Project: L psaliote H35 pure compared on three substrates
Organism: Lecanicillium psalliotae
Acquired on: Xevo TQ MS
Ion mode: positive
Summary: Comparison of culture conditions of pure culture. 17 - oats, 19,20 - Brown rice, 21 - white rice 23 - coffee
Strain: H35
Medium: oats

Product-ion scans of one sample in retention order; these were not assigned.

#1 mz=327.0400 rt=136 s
289.014 | 100; 202.871 | 78; 285.123 | 57; 228.103 | 43; 209.033 | 40; 284.985 | 39; 277.810 | 39; 243.011 | 38; 280.975 | 36; 249.062 | 29

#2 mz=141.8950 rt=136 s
102.014 | 100; 126.040 | 17; 60.987 | 17; 113.031 | 12; 99.016 | 6; 62.933 | 3

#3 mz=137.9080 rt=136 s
96.962 | 100; 119.035 | 24; 96.954 | 19; 122.023 | 18; 98.963 | 17; 60.986 | 14; 102.015 | 11; 103.936 | 10; 115.056 | 8; 121.085 | 6

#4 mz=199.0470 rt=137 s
116.978 | 100; 106.993 | 35; 158.005 | 26; 78.997 | 11; 142.045 | 10; 181.098 | 9; 72.987 | 8; 141.960 | 8; 160.056 | 7; 159.025 | 6

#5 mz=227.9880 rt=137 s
169.018 | 100; 188.052 | 65; 187.034 | 62; 210.036 | 61; 170.060 | 36; 210.055 | 30; 168.954 | 26; 164.980 | 24; 97.970 | 21; 212.049 | 21

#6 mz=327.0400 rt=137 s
170.862 | 100; 202.872 | 77; 289.003 | 76; 246.863 | 69; 203.013 | 52; 281.056 | 47; 172.860 | 42; 169.864 | 41; 310.196 | 41; 312.085 | 40

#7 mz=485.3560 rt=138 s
485.357 | 100; 302.197 | 14; 184.168 | 8; 102.095 | 4; 302.176 | 4; 359.096 | 3; 102.085 | 3; 425.925 | 3; 303.198 | 2; 84.079 | 2

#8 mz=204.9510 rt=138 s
165.011 | 100; 170.042 | 65; 188.047 | 31; 188.068 | 20; 138.965 | 18; 166.960 | 18; 120.950 | 15; 119.988 | 13; 89.039 | 11; 166.017 | 11

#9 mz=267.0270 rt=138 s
249.046 | 100; 136.060 | 79; 203.078 | 75; 229.081 | 59; 171.024 | 55; 229.060 | 49; 180.974 | 49; 180.963 | 47; 217.009 | 43; 211.065 | 38

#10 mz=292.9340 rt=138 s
204.958 | 100; 204.947 | 74; 161.916 | 61; 179.923 | 42; 240.027 | 37; 281.052 | 36; 252.985 | 33; 201.925 | 31; 212.012 | 31; 214.040 | 28

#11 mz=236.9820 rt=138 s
223.027 | 100; 194.953 | 78; 188.071 | 57; 200.072 | 35; 199.998 | 35; 166.955 | 31; 195.030 | 30; 178.075 | 29; 195.932 | 29; 194.973 | 25

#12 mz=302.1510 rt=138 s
287.065 | 100; 285.065 | 12; 242.022 | 6; 173.868 | 6; 102.089 | 5; 284.989 | 4; 149.082 | 4; 287.157 | 4; 283.067 | 4; 239.059 | 4

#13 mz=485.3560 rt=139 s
485.358 | 100; 102.092 | 10; 302.195 | 8; 184.170 | 6; 258.997 | 1; 385.263 | 1; 303.209 | 1; 449.299 | 1; 354.967 | 1; 402.046 | 1

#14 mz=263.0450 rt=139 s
204.950 | 100; 203.079 | 71; 249.041 | 36; 160.959 | 34; 222.010 | 32; 223.990 | 31; 179.030 | 28; 182.904 | 21; 225.029 | 20; 205.897 | 19

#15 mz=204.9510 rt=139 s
188.070 | 100; 166.956 | 31; 170.035 | 24; 84.958 | 24; 98.964 | 24; 138.968 | 17; 162.088 | 15; 161.029 | 13; 165.011 | 13; 148.081 | 12

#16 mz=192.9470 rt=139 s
178.085 | 100; 166.058 | 76; 155.033 | 70; 135.049 | 69; 150.044 | 68; 114.959 | 65; 171.104 | 62; 151.021 | 58; 150.095 | 55; 111.986 | 54

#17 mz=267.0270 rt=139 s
229.076 | 100; 211.065 | 66; 203.079 | 55; 252.090 | 19; 180.970 | 16; 247.085 | 16; 142.045 | 15; 249.040 | 15; 183.074 | 13; 182.983 | 9

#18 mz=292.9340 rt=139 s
252.991 | 100; 189.912 | 30; 209.990 | 27; 251.049 | 26; 204.947 | 22; 254.003 | 20; 237.072 | 19; 204.960 | 18; 277.174 | 17; 165.001 | 16

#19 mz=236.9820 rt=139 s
223.029 | 100; 194.956 | 43; 195.927 | 34; 197.045 | 34; 199.015 | 20; 181.003 | 14; 197.933 | 12; 206.058 | 12; 166.955 | 11; 213.036 | 10

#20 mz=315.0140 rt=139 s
237.069 | 100; 255.114 | 77; 251.071 | 70; 299.183 | 53; 285.059 | 52; 278.065 | 51; 277.018 | 49; 278.051 | 47; 218.864 | 45; 297.072 | 42

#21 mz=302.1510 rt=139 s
287.064 | 100; 285.066 | 13; 286.068 | 5; 288.066 | 4; 269.051 | 4; 102.092 | 3

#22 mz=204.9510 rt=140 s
188.071 | 100; 84.959 | 48; 94.030 | 38; 166.961 | 36; 177.074 | 35; 168.019 | 34; 189.081 | 29; 113.968 | 21; 178.098 | 20; 122.971 | 19

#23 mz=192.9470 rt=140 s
113.963 | 100; 174.065 | 76; 152.062 | 62; 136.984 | 60; 135.045 | 59; 178.081 | 39; 153.012 | 35; 150.051 | 35; 116.991 | 33; 155.971 | 32

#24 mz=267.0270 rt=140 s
229.077 | 100; 211.066 | 64; 203.078 | 25; 252.092 | 20; 142.045 | 17; 183.070 | 15; 247.090 | 10; 201.079 | 6; 136.061 | 5; 206.078 | 3

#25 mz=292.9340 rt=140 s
204.947 | 100; 204.961 | 86; 255.082 | 77; 237.075 | 73; 252.987 | 72; 160.960 | 72; 222.960 | 61; 279.091 | 61; 277.114 | 58; 133.924 | 57

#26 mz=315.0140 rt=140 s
237.075 | 100; 237.066 | 58; 277.016 | 40; 221.897 | 30; 213.124 | 23; 300.195 | 23; 281.088 | 18; 211.066 | 17; 253.076 | 17; 226.935 | 17

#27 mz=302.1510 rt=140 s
287.065 | 100; 285.068 | 39; 102.094 | 16; 239.065 | 10; 288.067 | 9; 283.072 | 8; 257.065 | 5; 123.118 | 4; 222.012 | 4; 202.108 | 4

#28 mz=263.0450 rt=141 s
204.952 | 100; 217.988 | 43; 160.960 | 40; 224.025 | 39; 208.037 | 36; 222.015 | 31; 179.029 | 24; 222.958 | 22; 221.863 | 22; 151.090 | 20

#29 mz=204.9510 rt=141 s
166.959 | 100; 176.071 | 95; 189.066 | 93; 167.030 | 41; 170.051 | 41; 146.970 | 40; 164.075 | 40; 138.966 | 38; 149.057 | 36; 148.959 | 33

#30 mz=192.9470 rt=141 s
72.939 | 100; 113.963 | 50; 155.030 | 40; 135.044 | 40; 110.962 | 29; 148.043 | 28; 132.960 | 21; 163.051 | 20; 178.050 | 18; 135.037 | 17

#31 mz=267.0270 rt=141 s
229.074 | 100; 211.066 | 68; 252.094 | 22; 142.050 | 10; 183.071 | 9; 247.088 | 9; 136.063 | 8; 252.040 | 7; 227.010 | 6; 181.002 | 6

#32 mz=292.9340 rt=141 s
222.959 | 100; 191.082 | 53; 161.920 | 37; 252.001 | 26; 204.950 | 24; 237.065 | 23; 214.017 | 23; 233.905 | 20; 190.919 | 19; 241.946 | 18

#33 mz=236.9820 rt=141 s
197.037 | 100; 194.953 | 99; 199.022 | 62; 195.929 | 48; 195.029 | 40; 195.081 | 36; 197.926 | 33; 197.003 | 31; 125.015 | 29; 153.019 | 25

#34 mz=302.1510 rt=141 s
102.092 | 100; 285.060 | 41; 123.120 | 34; 184.173 | 29; 287.065 | 28; 123.111 | 20; 172.863 | 18; 202.110 | 17; 235.028 | 14; 283.067 | 14

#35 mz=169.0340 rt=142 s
130.008 | 100; 88.980 | 68; 78.999 | 56; 96.961 | 50; 128.950 | 37; 86.018 | 35; 163.972 | 21; 102.012 | 20; 114.886 | 18; 141.107 | 15

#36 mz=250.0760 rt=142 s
136.061 | 100; 175.040 | 48; 212.995 | 41; 192.982 | 28; 137.066 | 26; 188.905 | 19; 227.008 | 19; 134.064 | 18; 189.907 | 18; 119.033 | 18

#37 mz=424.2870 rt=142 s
102.092 | 100; 365.892 | 54; 383.245 | 48; 408.082 | 47; 171.036 | 41; 381.978 | 40; 302.192 | 40; 309.014 | 38; 381.066 | 31; 336.922 | 28

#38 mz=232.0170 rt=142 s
214.064 | 100; 176.070 | 56; 214.054 | 45; 215.068 | 28; 173.060 | 27; 162.030 | 26; 119.046 | 24; 195.009 | 23; 216.075 | 22; 150.962 | 20

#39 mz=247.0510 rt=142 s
229.100 | 100; 188.905 | 73; 152.070 | 55; 192.980 | 53; 136.060 | 52; 206.919 | 34; 187.015 | 26; 144.915 | 18; 159.026 | 18; 180.022 | 17

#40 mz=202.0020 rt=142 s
174.067 | 100; 173.061 | 59; 188.072 | 13; 146.075 | 12; 162.999 | 11; 165.017 | 11; 141.963 | 10; 188.058 | 8; 184.083 | 8; 148.073 | 7

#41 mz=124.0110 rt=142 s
106.068 | 100; 97.014 | 73; 81.058 | 55; 107.054 | 55; 97.075 | 53; 94.027 | 49; 112.034 | 33

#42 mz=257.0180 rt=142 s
168.945 | 100; 239.082 | 98; 214.946 | 90; 173.961 | 66; 241.028 | 63; 197.004 | 62; 116.105 | 60; 214.107 | 54; 222.987 | 46; 165.000 | 45

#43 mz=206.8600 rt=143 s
138.960 | 100; 169.044 | 96; 167.029 | 92; 150.097 | 88; 166.957 | 83; 147.017 | 74; 190.083 | 73; 84.959 | 61; 169.007 | 57; 188.068 | 55

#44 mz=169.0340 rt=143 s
130.009 | 100; 88.978 | 22; 128.949 | 16; 96.960 | 15; 60.989 | 10; 78.999 | 10; 82.064 | 8; 86.019 | 8; 152.037 | 8; 112.963 | 6

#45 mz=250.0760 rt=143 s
136.060 | 100; 211.014 | 44; 152.073 | 37; 165.049 | 35; 147.093 | 23; 231.181 | 23; 192.980 | 23; 124.992 | 20; 184.948 | 20; 168.053 | 20

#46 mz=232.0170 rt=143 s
176.070 | 100; 194.952 | 91; 185.072 | 71; 214.063 | 56; 193.930 | 46; 192.977 | 42; 204.063 | 41; 177.014 | 35; 176.958 | 31; 193.919 | 31

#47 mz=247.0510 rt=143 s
188.907 | 100; 206.915 | 76; 152.070 | 41; 229.093 | 34; 136.060 | 30; 205.070 | 29; 144.916 | 28; 206.011 | 25; 187.017 | 23; 160.960 | 18

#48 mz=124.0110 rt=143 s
95.071 | 100; 97.085 | 94; 109.056 | 80; 122.025 | 39; 94.029 | 33; 95.029 | 27; 97.075 | 25

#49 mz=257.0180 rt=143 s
242.023 | 100; 133.000 | 33; 215.047 | 28; 142.018 | 26; 214.089 | 26; 168.949 | 25; 217.107 | 20; 170.947 | 19; 210.174 | 18; 127.006 | 15

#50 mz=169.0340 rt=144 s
130.008 | 100; 96.962 | 36; 88.986 | 29; 78.999 | 18; 128.951 | 16; 88.976 | 14; 86.018 | 13; 67.054 | 11; 130.971 | 11; 153.017 | 5

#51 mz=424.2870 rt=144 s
184.171 | 100; 302.196 | 53; 214.037 | 44; 424.286 | 41; 294.996 | 40; 308.930 | 32; 338.975 | 31; 102.095 | 31; 298.989 | 29; 252.019 | 28

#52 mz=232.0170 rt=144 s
176.073 | 100; 194.958 | 43; 107.048 | 20; 189.936 | 19; 189.047 | 14; 195.023 | 14; 197.014 | 13; 204.071 | 12; 192.975 | 11; 192.031 | 11

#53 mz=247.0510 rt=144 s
188.904 | 100; 206.913 | 96; 143.027 | 49; 136.061 | 31; 160.910 | 28; 205.058 | 27; 144.915 | 25; 207.966 | 23; 187.019 | 21; 231.041 | 18

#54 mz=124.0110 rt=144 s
108.047 | 100; 94.031 | 86; 79.053 | 79; 94.063 | 79; 110.044 | 79; 81.070 | 64; 97.076 | 64; 122.025 | 64; 65.036 | 57; 106.061 | 52

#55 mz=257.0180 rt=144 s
242.025 | 100; 198.035 | 35; 197.038 | 16; 133.002 | 15; 222.035 | 11; 210.045 | 9; 224.013 | 9; 200.959 | 8; 210.032 | 8; 243.077 | 8

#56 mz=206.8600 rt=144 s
188.070 | 100; 190.112 | 42; 193.168 | 40; 164.072 | 22; 138.969 | 19; 189.073 | 19; 190.079 | 17; 166.049 | 15; 160.073 | 15; 94.044 | 14

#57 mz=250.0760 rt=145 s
136.065 | 100; 192.087 | 37; 192.980 | 36; 168.000 | 31; 172.107 | 26; 149.017 | 25; 137.973 | 23; 211.020 | 23; 176.073 | 22; 209.011 | 22

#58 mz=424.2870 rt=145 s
240.979 | 100; 102.090 | 89; 256.217 | 79; 292.084 | 76; 385.949 | 74; 123.116 | 70; 302.198 | 70; 379.129 | 65; 263.030 | 61; 308.035 | 56

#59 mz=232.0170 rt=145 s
176.069 | 100; 148.911 | 55; 195.026 | 54; 192.977 | 47; 194.962 | 35; 217.043 | 22; 173.074 | 22; 215.092 | 21; 151.033 | 20; 213.036 | 20

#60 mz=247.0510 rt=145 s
188.908 | 100; 206.916 | 45; 136.064 | 31; 210.038 | 27; 144.917 | 17; 162.987 | 15; 160.912 | 12; 128.111 | 11; 186.079 | 10; 160.959 | 10

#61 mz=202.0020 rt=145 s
188.071 | 100; 177.055 | 9; 185.042 | 8; 160.076 | 8; 131.988 | 6; 182.994 | 6; 177.074 | 5; 122.021 | 5; 141.051 | 5; 165.049 | 4

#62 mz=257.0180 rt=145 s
210.035 | 100; 242.025 | 78; 198.039 | 78; 218.926 | 73; 239.052 | 70; 160.092 | 59; 176.963 | 57; 156.961 | 53; 242.085 | 51; 215.010 | 49

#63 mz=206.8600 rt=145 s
188.070 | 100; 189.074 | 22; 122.023 | 21; 176.072 | 11; 94.031 | 10; 148.078 | 10; 160.080 | 8; 166.956 | 8; 160.069 | 7; 177.073 | 7

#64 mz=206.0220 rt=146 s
188.072 | 100; 122.025 | 25; 160.075 | 14; 189.075 | 12; 84.965 | 8; 190.084 | 5; 166.960 | 5; 136.842 | 5; 138.969 | 4; 167.031 | 4

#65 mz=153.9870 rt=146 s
138.020 | 100; 113.966 | 100; 120.005 | 99; 114.999 | 47; 139.025 | 42; 138.029 | 41; 130.069 | 31; 126.016 | 29; 121.011 | 29; 72.935 | 28

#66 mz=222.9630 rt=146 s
97.968 | 100; 141.960 | 40; 183.936 | 23; 142.905 | 18; 113.964 | 10; 160.917 | 8; 192.062 | 7; 165.916 | 7; 84.082 | 6; 184.056 | 6

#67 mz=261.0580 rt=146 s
223.016 | 100; 179.028 | 43; 204.950 | 29; 222.962 | 10; 216.079 | 9; 224.022 | 8; 180.959 | 6; 136.931 | 6; 187.047 | 6; 149.017 | 6

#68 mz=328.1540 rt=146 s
128.091 | 100; 228.103 | 78; 195.929 | 64; 123.118 | 62; 229.105 | 50; 309.136 | 49; 232.080 | 46; 268.055 | 46; 197.928 | 44; 251.050 | 44

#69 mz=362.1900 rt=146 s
305.075 | 100; 123.120 | 100; 102.092 | 70; 180.104 | 63; 303.065 | 60; 256.971 | 55; 305.060 | 54; 323.076 | 47; 262.132 | 44; 347.084 | 43

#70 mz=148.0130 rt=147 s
130.009 | 100; 132.079 | 49; 131.051 | 48; 78.998 | 45; 133.081 | 35; 133.059 | 22; 105.953 | 17; 121.078 | 15; 121.971 | 14; 134.029 | 14

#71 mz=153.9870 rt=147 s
120.007 | 100; 138.019 | 91; 139.023 | 21; 113.963 | 8; 64.017 | 6; 119.057 | 5; 146.010 | 4; 130.069 | 4; 70.944 | 3; 121.011 | 3

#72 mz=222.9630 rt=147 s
97.969 | 100; 142.905 | 30; 141.961 | 29; 183.933 | 24; 206.114 | 10; 160.912 | 9; 150.055 | 9; 124.894 | 8; 101.958 | 8; 142.957 | 7

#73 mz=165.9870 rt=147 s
103.945 | 100; 149.050 | 59; 96.964 | 58; 127.140 | 53; 142.966 | 44; 128.948 | 43; 113.961 | 28; 126.955 | 28; 124.080 | 24; 94.964 | 23

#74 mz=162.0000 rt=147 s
120.056 | 100; 144.054 | 26; 134.059 | 11; 106.065 | 10; 121.062 | 7; 133.049 | 7; 116.049 | 6; 145.057 | 5

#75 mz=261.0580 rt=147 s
216.076 | 100; 204.949 | 63; 160.086 | 37; 223.017 | 34; 160.960 | 22; 133.003 | 16; 233.100 | 15; 179.029 | 14; 156.975 | 14; 80.049 | 12

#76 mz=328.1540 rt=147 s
195.928 | 100; 246.862 | 66; 202.870 | 48; 281.042 | 45; 123.119 | 41; 169.025 | 39; 249.040 | 38; 128.086 | 38; 251.048 | 37; 160.077 | 35

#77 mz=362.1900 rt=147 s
305.071 | 100; 323.080 | 27; 303.076 | 24; 102.093 | 22; 306.084 | 13; 256.027 | 12; 123.120 | 12; 246.158 | 10; 315.038 | 9; 160.985 | 9

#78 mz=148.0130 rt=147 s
130.010 | 100; 88.980 | 20; 78.997 | 17; 106.991 | 14; 86.019 | 12; 132.064 | 10; 90.022 | 10; 95.061 | 7; 133.091 | 6; 91.058 | 6

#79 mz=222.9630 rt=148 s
97.970 | 100; 141.958 | 82; 183.932 | 32; 142.907 | 24; 133.047 | 17; 166.063 | 16; 100.934 | 14; 113.963 | 13; 219.808 | 13; 183.021 | 12

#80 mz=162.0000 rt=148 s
120.057 | 100; 133.056 | 21; 134.063 | 17; 144.054 | 17; 116.054 | 13; 145.075 | 7; 83.929 | 7; 124.954 | 5; 107.049 | 5; 120.973 | 4

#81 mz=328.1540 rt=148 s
195.930 | 100; 246.867 | 72; 290.033 | 69; 195.951 | 66; 313.174 | 65; 202.870 | 63; 172.865 | 63; 271.150 | 53; 145.011 | 51; 223.064 | 45

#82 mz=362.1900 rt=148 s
305.071 | 100; 102.091 | 93; 306.073 | 18; 123.116 | 16; 323.078 | 13; 345.100 | 12; 325.009 | 12; 277.077 | 12; 200.107 | 11; 247.000 | 10

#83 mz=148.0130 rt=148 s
130.009 | 100; 104.047 | 45; 120.040 | 20; 78.999 | 17; 86.015 | 14; 93.051 | 10; 134.062 | 10; 132.069 | 9; 121.085 | 9; 105.035 | 8

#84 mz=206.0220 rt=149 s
167.028 | 100; 166.960 | 95; 137.017 | 63; 105.144 | 55; 190.103 | 53; 177.076 | 51; 148.077 | 51; 165.012 | 50; 126.902 | 49; 149.075 | 46

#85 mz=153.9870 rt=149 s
120.007 | 100; 138.020 | 37; 113.967 | 17; 121.006 | 12; 136.042 | 9; 138.052 | 7; 130.064 | 6; 127.051 | 6; 135.029 | 5; 139.026 | 5

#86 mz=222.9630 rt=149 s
97.970 | 100; 183.932 | 68; 141.959 | 55; 142.905 | 34; 165.924 | 22; 137.963 | 20; 181.004 | 15; 124.894 | 14; 183.063 | 13; 184.053 | 12

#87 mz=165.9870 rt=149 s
96.963 | 100; 149.072 | 85; 102.086 | 72; 124.957 | 72; 142.962 | 50; 124.041 | 43; 129.011 | 39; 83.933 | 38; 141.065 | 34; 108.040 | 27

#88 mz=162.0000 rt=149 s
133.052 | 100; 144.132 | 92; 135.089 | 74; 139.086 | 52; 149.040 | 44; 121.077 | 38; 136.071 | 32; 120.057 | 31; 148.040 | 29; 135.082 | 28

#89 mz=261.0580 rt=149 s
204.947 | 100; 160.961 | 28; 238.010 | 22; 123.115 | 22; 221.987 | 21; 190.246 | 19; 223.021 | 18; 144.050 | 17; 222.960 | 17; 133.008 | 16

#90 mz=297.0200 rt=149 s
237.044 | 100; 257.997 | 21; 256.036 | 19; 256.262 | 18; 258.896 | 18; 260.012 | 17; 281.053 | 16; 238.046 | 16; 251.042 | 13; 102.094 | 13

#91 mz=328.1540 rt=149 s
195.932 | 100; 202.874 | 35; 246.862 | 35; 291.027 | 34; 310.054 | 32; 151.058 | 27; 239.091 | 27; 228.101 | 27; 172.863 | 26; 291.002 | 26

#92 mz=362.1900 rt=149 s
102.092 | 100; 123.114 | 54; 322.893 | 41; 302.952 | 32; 239.992 | 28; 344.206 | 27; 348.078 | 24; 283.002 | 23; 305.065 | 23; 259.918 | 22

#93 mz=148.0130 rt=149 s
108.043 | 100; 130.007 | 92; 65.041 | 62; 109.068 | 60; 102.013 | 47; 121.078 | 31; 130.061 | 30; 108.052 | 26; 132.053 | 25; 132.042 | 23

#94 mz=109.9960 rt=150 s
82.063 | 100; 94.028 | 81; 80.047 | 75; 102.853 | 64; 65.054 | 61; 76.024 | 56; 81.062 | 54

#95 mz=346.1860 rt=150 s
246.133 | 100; 206.104 | 26; 305.962 | 23; 189.073 | 20; 102.091 | 14; 239.030 | 12; 328.190 | 11; 136.064 | 10; 247.144 | 10; 274.087 | 9

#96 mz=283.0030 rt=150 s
237.045 | 100; 243.089 | 67; 241.043 | 52; 268.982 | 36; 213.891 | 34; 172.863 | 31; 156.937 | 31; 222.038 | 30; 123.116 | 29; 225.067 | 23

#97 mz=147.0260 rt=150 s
130.010 | 100; 130.064 | 43; 78.998 | 31; 88.982 | 28; 106.061 | 26; 104.052 | 24; 92.064 | 23; 120.042 | 22; 94.067 | 18; 122.064 | 18

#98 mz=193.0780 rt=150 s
155.030 | 100; 113.964 | 66; 193.080 | 52; 176.073 | 42; 151.033 | 37; 109.946 | 35; 138.060 | 30; 118.038 | 23; 132.067 | 23; 109.971 | 22

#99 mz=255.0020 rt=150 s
199.098 | 100; 222.084 | 66; 222.040 | 55; 198.930 | 45; 174.971 | 40; 218.074 | 37; 169.041 | 34; 198.028 | 34; 215.012 | 31; 192.036 | 31

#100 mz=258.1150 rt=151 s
240.045 | 100; 222.034 | 76; 58.063 | 64; 211.065 | 58; 243.103 | 51; 258.113 | 49; 123.116 | 39; 174.970 | 39; 221.111 | 39; 132.998 | 38
